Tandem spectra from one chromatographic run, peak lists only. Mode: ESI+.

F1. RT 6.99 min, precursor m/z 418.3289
90.0042 ... 7
108.0171 ... 18
326.3328 ... 3
336.3166 ... 46
337.3184 ... 8
338.3222 ... 3
354.3266 ... 100
355.3319 ... 29
399.2847 ... 3

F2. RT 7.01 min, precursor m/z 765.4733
301.2003 ... 1
339.1840 ... 10
340.1863 ... 2
365.2000 ... 2
449.2616 ... 32
450.2645 ... 9
451.2690 ... 2
681.4127 ... 3
682.4167 ... 2
747.4611 ... 3
748.4664 ... 2
765.4731 ... 100

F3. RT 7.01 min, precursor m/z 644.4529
95.0519 ... 2
104.0760 ... 47
105.0793 ... 3
132.0748 ... 20
133.0768 ... 3
135.0903 ... 2
179.0852 ... 3
262.2389 ... 3
264.2549 ... 8
280.2490 ... 3
325.2041 ... 6
327.1830 ... 1
327.2141 ... 1
339.1853 ... 9
340.1860 ... 4
341.1953 ... 2
500.4812 ... 5
501.4895 ... 2
502.4962 ... 10
503.4989 ... 4
518.4910 ... 3
519.4933 ... 2
520.5082 ... 11
521.5070 ... 4
623.4146 ... 2
641.4146 ... 15
642.4213 ... 8
644.4534 ... 100

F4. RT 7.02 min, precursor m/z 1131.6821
657.4200 ... 2
813.4316 ... 1
814.4342 ... 2
815.4742 ... 38
816.4785 ... 20
817.4825 ... 6
818.4771 ... 2
857.4836 ... 2
1129.6772 ... 3
1131.6812 ... 100

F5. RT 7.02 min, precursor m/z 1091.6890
135.0904 ... 5
153.1031 ... 6
201.1448 ... 3
217.1768 ... 4
241.1447 ... 5
259.1548 ... 15
260.1563 ... 3
285.1748 ... 3
287.2261 ... 4
297.1721 ... 4
371.1777 ... 4
417.1966 ... 7
487.2461 ... 100
488.2480 ... 38
489.2525 ... 7
505.2569 ... 10
506.2626 ... 4
669.4020 ... 3
697.4102 ... 5
698.4055 ... 4
745.4125 ... 5
761.4825 ... 15
762.4784 ... 6
763.4220 ... 6
763.4789 ... 3
764.4275 ... 5
779.4875 ... 9
780.4985 ... 3
1019.6473 ... 5
1020.6573 ... 5
1037.6674 ... 6
1055.6561 ... 3

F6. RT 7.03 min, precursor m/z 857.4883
353.1975 ... 1
437.2196 ... 1
437.7228 ... 1
527.2952 ... 5
528.3017 ... 8
529.3080 ... 2
797.4641 ... 5
798.4713 ... 3
799.4709 ... 1
855.4689 ... 1
857.4883 ... 100

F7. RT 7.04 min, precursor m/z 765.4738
184.0535 ... 3
301.2024 ... 1
339.1820 ... 11
340.1870 ... 2
365.2009 ... 3
366.2094 ... 1
449.2623 ... 33
450.2637 ... 10
451.2705 ... 3
465.2580 ... 1
466.2592 ... 1
467.2722 ... 5
468.2767 ... 1
485.2804 ... 1
681.4098 ... 4
682.4158 ... 2
709.5136 ... 1
727.4145 ... 1
747.4611 ... 4
748.4653 ... 3
763.4540 ... 2
765.4734 ... 100

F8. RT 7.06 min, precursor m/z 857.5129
104.0755 ... 2
113.1064 ... 1
184.0508 ... 1
316.1558 ... 1
339.1812 ... 1
353.2004 ... 2
361.2240 ... 1
467.2761 ... 2
482.3582 ... 2
486.2914 ... 1
501.2189 ... 1
509.2928 ... 2
510.2830 ... 1
511.2962 ... 1
525.2789 ... 1
527.2955 ... 21
528.3030 ... 21
529.3074 ... 8
530.3118 ... 1
541.3111 ... 1
542.3198 ... 1
668.6064 ... 2
669.6111 ... 1
779.4700 ... 1
795.4569 ... 2
797.4649 ... 4
798.4725 ... 2
799.4810 ... 1
813.5529 ... 1
825.4962 ... 1
839.5013 ... 1
840.5164 ... 1
855.4727 ... 8
857.5132 ... 100

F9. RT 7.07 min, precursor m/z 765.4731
184.0518 ... 2
301.2001 ... 1
339.1842 ... 11
340.1853 ... 2
365.2007 ... 3
366.2031 ... 1
431.2518 ... 3
432.2545 ... 1
449.2621 ... 23
450.2638 ... 6
451.2737 ... 2
465.2593 ... 3
466.2614 ... 1
467.2735 ... 3
485.2860 ... 1
681.4163 ... 3
682.4164 ... 1
727.4254 ... 3
729.4393 ... 1
747.4620 ... 6
748.4681 ... 4
749.4733 ... 1
765.4725 ... 100

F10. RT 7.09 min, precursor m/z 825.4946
339.1856 ... 2
381.1975 ... 2
449.2635 ... 3
465.2562 ... 6
466.2577 ... 2
467.2746 ... 19
468.2782 ... 4
507.2707 ... 10
508.2692 ... 4
509.2851 ... 12
510.2885 ... 3
511.2889 ... 1
527.2911 ... 1
543.2915 ... 2
763.4581 ... 2
765.4750 ... 16
766.4775 ... 8
767.4805 ... 3
823.4795 ... 43
825.4946 ... 100

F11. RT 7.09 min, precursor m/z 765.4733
105.0410 ... 1
135.0927 ... 1
184.0525 ... 4
301.2004 ... 2
339.1856 ... 7
340.1840 ... 2
365.2020 ... 2
428.3710 ... 1
429.3746 ... 1
431.2466 ... 1
437.1914 ... 1
449.2611 ... 28
450.2662 ... 10
451.2771 ... 6
452.2781 ... 2
465.2579 ... 6
466.2585 ... 1
467.2733 ... 3
468.2705 ... 1
483.2706 ... 4
484.2700 ... 1
485.2844 ... 3
681.4167 ... 3
682.4224 ... 2
697.4154 ... 1
709.5163 ... 2
721.4778 ... 1
727.4290 ... 1
747.4679 ... 6
748.4714 ... 3
762.5056 ... 1
763.4622 ... 3
765.4732 ... 100

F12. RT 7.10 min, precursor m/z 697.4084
321.1705 ... 22
322.1785 ... 4
339.1833 ... 65
340.1873 ... 16
341.1947 ... 3
367.1853 ... 38
368.1891 ... 9
373.1991 ... 3
381.1958 ... 88
382.1993 ... 24
383.2060 ... 6
397.1937 ... 7
637.3865 ... 16
638.3884 ... 9
639.4015 ... 4
655.3920 ... 3
697.4081 ... 100

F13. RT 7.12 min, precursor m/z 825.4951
184.0519 ... 5
339.1821 ... 4
447.2468 ... 2
449.2635 ... 4
465.2571 ... 5
466.2625 ... 3
467.2705 ... 15
468.2746 ... 4
469.2839 ... 2
507.2661 ... 13
508.2731 ... 3
509.2820 ... 7
510.2925 ... 2
513.3344 ... 2
527.2948 ... 2
528.3027 ... 3
543.2899 ... 3
763.4641 ... 3
765.4746 ... 29
766.4758 ... 17
767.4789 ... 5
823.4791 ... 58
825.4935 ... 100

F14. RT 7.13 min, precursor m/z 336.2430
109.0719 ... 3
152.0824 ... 4
195.0684 ... 8
224.1106 ... 100
225.1140 ... 14
336.2436 ... 53

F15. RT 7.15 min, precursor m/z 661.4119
105.0383 ... 5
109.0707 ... 6
119.0559 ... 7
121.0759 ... 9
137.0735 ... 5
147.0899 ... 7
149.0695 ... 10
151.0856 ... 9
179.0833 ... 11
225.1471 ... 7
240.1647 ... 6
265.1438 ... 5
265.1809 ... 8
283.1925 ... 8
293.1813 ... 13
299.1848 ... 9
311.1867 ... 9
312.1982 ... 6
329.1992 ... 7
339.1839 ... 12
340.1893 ... 6
341.1989 ... 15
342.2062 ... 7
343.2147 ... 17
345.1953 ... 10
355.1814 ... 19
356.1816 ... 7
357.1911 ... 9
405.1852 ... 5
407.2181 ... 6
515.4958 ... 5
641.4147 ... 5
642.4178 ... 6
643.4069 ... 7
658.4200 ... 56
659.4264 ... 100

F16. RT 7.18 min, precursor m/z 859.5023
528.3029 ... 6
797.4625 ... 6
798.4674 ... 4
857.4855 ... 100
859.4946 ... 20

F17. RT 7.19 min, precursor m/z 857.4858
391.2398 ... 1
489.2197 ... 1
527.2955 ... 1
528.3043 ... 4
529.3066 ... 1
797.4637 ... 6
798.4670 ... 3
799.4766 ... 1
857.4860 ... 100

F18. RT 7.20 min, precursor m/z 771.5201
184.0520 ... 12
467.2721 ... 3
485.2842 ... 81
486.2885 ... 27
487.2931 ... 5
769.5023 ... 3
771.5189 ... 100

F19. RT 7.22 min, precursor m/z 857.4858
489.2204 ... 1
527.2969 ... 1
528.3030 ... 3
529.3066 ... 1
797.4643 ... 7
798.4671 ... 4
799.4712 ... 1
855.4747 ... 1
857.4858 ... 100

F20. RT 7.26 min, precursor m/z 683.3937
184.0525 ... 2
339.1837 ... 19
340.1866 ... 4
367.1794 ... 57
368.1828 ... 14
623.4075 ... 2
639.4025 ... 3
640.4044 ... 2
683.3932 ... 100

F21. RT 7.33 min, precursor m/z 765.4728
179.0871 ... 2
184.0517 ... 30
185.0555 ... 2
339.1824 ... 10
365.1975 ... 4
367.1783 ... 11
368.1799 ... 2
381.1943 ... 8
382.2009 ... 3
428.3687 ... 4
429.3673 ... 5
431.2492 ... 5
447.2413 ... 4
449.2615 ... 41
450.2604 ... 14
451.2713 ... 5
465.2607 ... 4
467.2718 ... 3
481.2465 ... 3
483.2672 ... 12
484.2690 ... 2
485.2811 ... 8
486.2958 ... 2
563.5399 ... 2
625.3886 ... 3
681.4156 ... 5
703.4240 ... 3
709.5121 ... 5
725.4091 ... 9
726.4045 ... 3
747.4614 ... 12
748.4686 ... 7
749.4756 ... 3
762.5872 ... 2
763.4516 ... 8
765.4734 ... 100

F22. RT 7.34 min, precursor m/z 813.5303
184.0502 ... 5
467.2746 ... 4
468.2757 ... 1
527.2961 ... 35
528.2994 ... 13
529.3024 ... 2
753.5113 ... 4
754.5154 ... 3
810.5064 ... 2
811.5178 ... 11
813.5302 ... 100

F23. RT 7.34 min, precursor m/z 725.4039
104.0749 ... 6
107.0552 ... 7
129.0249 ... 4
135.0887 ... 5
157.0740 ... 5
165.0692 ... 4
173.1117 ... 5
184.0524 ... 8
223.0765 ... 5
269.1385 ... 5
321.1695 ... 7
321.3015 ... 4
337.1826 ... 4
339.2726 ... 4
367.1787 ... 100
368.1797 ... 19
369.1932 ... 5
381.1964 ... 76
382.2006 ... 14
383.2093 ... 6
397.1971 ... 7
399.2197 ... 4
438.2921 ... 5
659.4197 ... 4
665.3857 ... 21
666.3907 ... 6
667.4108 ... 5
669.3831 ... 6
685.4153 ... 10
707.4625 ... 5
722.4791 ... 7
722.5614 ... 17
723.3970 ... 5
723.4431 ... 12
723.5639 ... 8
725.4033 ... 87

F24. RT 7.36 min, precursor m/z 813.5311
184.0516 ... 6
467.2720 ... 4
468.2758 ... 1
499.3551 ... 5
500.3542 ... 2
527.2946 ... 43
528.2997 ... 13
529.3019 ... 3
753.5095 ... 5
754.5142 ... 3
810.4969 ... 2
811.5126 ... 9
813.5318 ... 100

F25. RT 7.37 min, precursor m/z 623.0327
269.9238 ... 4
289.9324 ... 6
329.9477 ... 4
331.9433 ... 10
333.9405 ... 4
351.9508 ... 7
353.9463 ... 4
393.9619 ... 15
413.9710 ... 12
415.9662 ... 12
455.9816 ... 14
457.9796 ... 6
475.9894 ... 15
477.9839 ... 29
540.0033 ... 82
541.0051 ... 7
558.0152 ... 23
623.0325 ... 100

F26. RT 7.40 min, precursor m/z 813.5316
184.0517 ... 3
467.2744 ... 3
499.3577 ... 47
500.3604 ... 13
527.2961 ... 44
528.2997 ... 14
529.3008 ... 3
753.5106 ... 4
754.5108 ... 2
810.4922 ... 2
811.5141 ... 7
813.5312 ... 100

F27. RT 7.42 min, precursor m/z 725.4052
321.1721 ... 2
353.1986 ... 2
354.2046 ... 1
355.1808 ... 1
367.1783 ... 24
368.1837 ... 4
369.1877 ... 1
381.1959 ... 5
382.1981 ... 1
397.1913 ... 7
398.1941 ... 1
424.3159 ... 1
499.3554 ... 1
658.4957 ... 1
665.3828 ... 20
666.3820 ... 8
667.3956 ... 2
722.5009 ... 1
722.5468 ... 1
723.4470 ... 1
723.5039 ... 1
725.4041 ... 100

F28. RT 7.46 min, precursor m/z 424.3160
109.0193 ... 1
136.0474 ... 7
137.0520 ... 1
150.0639 ... 5
153.0285 ... 1
178.0974 ... 3
179.1027 ... 1
206.1331 ... 2
207.1361 ... 1
220.1498 ... 3
248.1840 ... 1
276.2160 ... 1
290.2329 ... 1
346.2984 ... 2
360.3147 ... 15
361.3187 ... 3
409.2903 ... 3
422.2986 ... 2
424.3157 ... 100

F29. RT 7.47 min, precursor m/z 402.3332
108.0173 ... 11
338.3322 ... 100
339.3354 ... 20

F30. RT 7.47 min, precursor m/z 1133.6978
135.0904 ... 6
149.1067 ... 4
161.1095 ... 3
175.1264 ... 3
179.0857 ... 4
213.1464 ... 3
217.1775 ... 8
241.1439 ... 3
259.1534 ... 14
297.1727 ... 4
417.1999 ... 8
424.3157 ... 4
487.2440 ... 32
488.2469 ... 11
505.2564 ... 19
506.2583 ... 5
543.2643 ... 3
728.4232 ... 3
731.3959 ... 4
732.3996 ... 3
733.4176 ... 4
745.4203 ... 4
761.4811 ... 11
762.4811 ... 4
763.4120 ... 3
815.4724 ... 6
1019.6425 ... 8
1020.6555 ... 3
1037.6581 ... 3
1131.6832 ... 100
1133.6887 ... 29

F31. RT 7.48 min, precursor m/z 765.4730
184.0527 ... 10
301.2027 ... 2
339.1830 ... 11
340.1863 ... 3
424.3175 ... 3
449.2627 ... 43
450.2660 ... 18
451.2680 ... 3
709.5179 ... 2
765.4730 ... 100

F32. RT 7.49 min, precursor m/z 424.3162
95.0024 ... 1
108.0118 ... 1
109.0198 ... 1
109.0711 ... 1
133.0748 ... 1
135.0907 ... 1
136.0468 ... 11
137.0501 ... 1
147.0919 ... 1
148.0491 ... 2
150.0645 ... 6
151.0677 ... 1
171.0501 ... 1
178.0994 ... 5
206.1318 ... 3
207.1359 ... 1
218.1378 ... 1
220.1493 ... 3
221.1532 ... 1
248.1814 ... 1
276.2166 ... 1
290.2333 ... 2
307.1803 ... 1
318.2670 ... 1
325.1915 ... 1
343.2105 ... 1
346.2975 ... 2
358.2976 ... 2
360.3133 ... 15
361.3157 ... 2
409.2930 ... 3
422.2523 ... 1
422.3002 ... 7
424.3160 ... 100

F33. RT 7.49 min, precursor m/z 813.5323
184.0525 ... 3
467.2743 ... 4
527.2963 ... 85
528.2986 ... 29
529.3023 ... 5
753.5084 ... 3
811.5172 ... 4
813.5319 ... 100

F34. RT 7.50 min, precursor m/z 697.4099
339.1835 ... 7
341.1963 ... 3
353.1988 ... 52
354.2023 ... 13
367.1801 ... 75
368.1864 ... 14
381.1949 ... 6
637.3860 ... 8
638.3857 ... 5
639.4009 ... 4
695.4005 ... 3
697.4092 ... 100

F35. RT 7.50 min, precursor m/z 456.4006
84.9944 ... 71
144.0758 ... 12
397.3240 ... 16
398.3272 ... 5
456.3998 ... 100

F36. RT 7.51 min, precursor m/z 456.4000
84.9944 ... 81
85.9989 ... 3
144.0756 ... 11
295.2873 ... 3
397.3248 ... 19
398.3246 ... 4
456.3993 ... 100

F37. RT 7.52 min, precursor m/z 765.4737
184.0520 ... 11
301.1989 ... 1
339.1827 ... 9
340.1869 ... 2
449.2610 ... 38
450.2650 ... 12
451.2714 ... 2
709.5158 ... 1
765.4728 ... 100

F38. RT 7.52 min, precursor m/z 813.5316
184.0519 ... 4
467.2717 ... 4
527.2963 ... 87
528.2999 ... 28
529.3002 ... 5
753.5073 ... 3
811.5106 ... 6
813.5319 ... 100

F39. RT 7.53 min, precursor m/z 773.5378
105.0394 ... 4
107.0545 ... 5
109.0705 ... 7
121.0724 ... 8
133.0742 ... 6
135.0902 ... 9
147.0915 ... 7
149.1085 ... 7
151.0506 ... 5
159.0929 ... 8
161.1101 ... 7
173.1108 ... 5
175.0529 ... 18
175.1271 ... 5
184.0518 ... 100
185.0561 ... 8
187.1290 ... 5
189.0708 ... 7
201.0708 ... 7
203.1608 ... 5
213.0707 ... 4
217.1753 ... 4
227.0886 ... 6
253.1077 ... 5
255.1227 ... 5
255.1939 ... 6
267.1948 ... 5
405.2706 ... 6
421.2700 ... 5
485.2855 ... 9
486.2890 ... 17
487.2946 ... 9
677.4861 ... 4
770.5198 ... 7
771.5197 ... 24
773.5363 ... 6

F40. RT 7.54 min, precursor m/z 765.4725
184.0520 ... 15
301.2010 ... 1
339.1837 ... 10
340.1861 ... 2
449.2618 ... 39
450.2655 ... 11
451.2700 ... 2
483.2667 ... 2
763.4706 ... 1
763.5192 ... 2
765.4723 ... 100

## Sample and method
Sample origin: Sarcophyton glaucum
Instrument: maXis
Study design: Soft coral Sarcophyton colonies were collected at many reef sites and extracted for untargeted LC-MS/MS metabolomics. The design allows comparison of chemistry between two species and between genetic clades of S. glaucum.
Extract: dichloromethane-methanol (1:1)
Latitude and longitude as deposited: 7.54 N, 134.47 E
Method: C18 reverse phase, ESI positive, maXis
Genotype: clade F
Material: soft coral tissue, dried
Title: Sarcophyton coral samples from Palau
